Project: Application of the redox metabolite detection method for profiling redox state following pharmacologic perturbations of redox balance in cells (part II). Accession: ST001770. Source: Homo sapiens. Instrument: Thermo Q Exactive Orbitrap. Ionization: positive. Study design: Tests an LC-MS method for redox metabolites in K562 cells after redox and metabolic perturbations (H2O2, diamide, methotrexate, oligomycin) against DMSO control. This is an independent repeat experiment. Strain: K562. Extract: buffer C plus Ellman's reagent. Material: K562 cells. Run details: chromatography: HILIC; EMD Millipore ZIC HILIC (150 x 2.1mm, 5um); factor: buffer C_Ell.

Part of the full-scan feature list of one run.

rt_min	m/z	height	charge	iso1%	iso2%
14.77	175.127	1.5e5	-	-	-
14.77	621.568	9.6e4	-	-	-
14.77	238.898	6.5e4	-	-	-
14.81	362.985	7.7e4	-	-	-
14.81	158.913	5.2e4	-	-	-
14.81	715.060	5.0e4	-	-	-
14.88	779.516	9.6e4	-	-	-
14.88	251.185	5.7e4	-	-	-
14.95	621.317	1.1e5	-	-	-
14.95	709.645	6.6e4	-	-	-
14.99	239.148	8.8e4	-	-	-
14.99	177.957	7.2e4	-	-	-
14.99	621.192	6.8e4	-	-	-
14.99	239.932	6.4e4	-	-	-
14.99	176.923	6.0e4	-	-	-
14.99	260.880	5.8e4	-	-	-
14.99	212.084	5.5e4	-	-	-
14.99	220.887	4.8e4	-	-	-
15.02	142.948	4.7e5	-	-	-
15.02	164.930	3.2e5	-	-	-
15.02	163.133	1.9e5	-	-	-
15.02	123.040	1.9e5	-	-	-
15.02	194.117	1.6e5	-	-	-
15.02	226.180	1.4e5	-	-	-
15.02	208.169	1.3e5	-	-	-
15.02	217.950	1.3e5	-	-	-
15.02	262.906	1.3e5	-	-	-
15.02	218.984	1.3e5	-	-	-
15.02	240.142	1.2e5	-	-	-
15.02	291.639	1.1e5	-	-	-
15.02	203.006	1.1e5	-	-	-
15.02	198.905	1.0e5	-	-	-
15.02	205.086	1.0e5	-	-	-
15.02	100.112	1.0e5	-	-	-
15.02	139.018	9.6e4	-	-	-
15.02	172.152	9.1e4	-	-	-
15.02	151.096	8.8e4	-	-	-
15.02	325.143	8.8e4	-	-	-
15.02	96.957	8.4e4	-	-	-
15.02	177.039	7.8e4	-	-	-
15.02	90.091	7.3e4	-	-	-
15.02	220.925	7.3e4	-	-	-
15.02	147.076	7.1e4	-	-	-
15.02	169.122	6.1e4	-	-	-
15.02	167.107	5.9e4	-	-	-
15.02	384.966	5.9e4	-	-	-
15.02	199.990	5.8e4	-	-	-
15.02	210.196	5.8e4	-	-	-
15.02	193.143	5.4e4	-	-	-
15.02	131.162	5.4e4	-	-	-
15.02	223.063	5.2e4	-	-	-
15.02	201.972	5.1e4	-	-	-
15.02	236.897	4.9e4	-	-	-
15.02	200.184	4.8e4	-	-	-
15.02	101.060	4.8e4	-	-	-
15.02	89.107	4.8e4	-	-	-
15.06	163.075	6.8e4	-	-	-
15.06	172.097	5.2e4	-	-	-
15.06	284.888	5.1e4	-	-	-
15.10	741.322	7.5e4	-	-	-
15.10	714.475	6.5e4	-	-	-
15.28	621.568	6.8e4	-	-	-
15.32	714.725	9.3e4	-	-	-
15.39	714.893	8.1e4	-	-	-
15.50	659.671	6.6e4	-	-	-
15.57	430.000	1.1e5	-	-	-
15.57	621.568	9.3e4	-	-	-
15.57	195.088	4.8e4	-	-	-
15.61	709.790	1.3e5	-	-	-
15.61	158.096	8.9e4	-	-	-
15.61	238.180	6.4e4	-	-	-
15.61	714.475	6.3e4	-	-	-
15.64	621.192	4.8e4	-	-	-
15.75	710.506	5.3e4	-	-	-
15.75	212.105	4.8e4	-	-	-
15.75	149.060	4.7e4	-	-	-
15.83	710.219	9.6e4	-	-	-
15.86	367.004	8.2e4	-	-	-
15.86	130.933	4.8e4	-	-	-
16.01	152.047	8.2e5	-	-	-
16.01	129.138	5.7e5	-	-	-
16.01	150.112	7.8e4	-	-	-
16.01	257.153	7.3e4	-	-	-
16.01	372.065	6.2e4	-	-	-
16.01	164.067	5.6e4	-	-	-
16.01	212.084	5.5e4	-	-	-
16.01	212.105	5.3e4	-	-	-
16.01	448.362	4.8e4	-	-	-
16.05	154.044	2.6e5	-	-	-
16.05	621.317	1.2e5	-	-	-
16.05	220.133	7.7e4	-	-	-
16.05	428.275	7.4e4	-	-	-
16.05	184.181	6.8e4	-	-	-
16.05	166.107	6.1e4	-	-	-
16.05	174.128	5.4e4	-	-	-
16.05	291.639	5.2e4	-	-	-
16.05	153.091	5.0e4	-	-	-
16.08	621.192	1.1e5	-	-	-
16.16	367.182	1.1e5	-	-	-
16.23	710.363	6.0e4	-	-	-
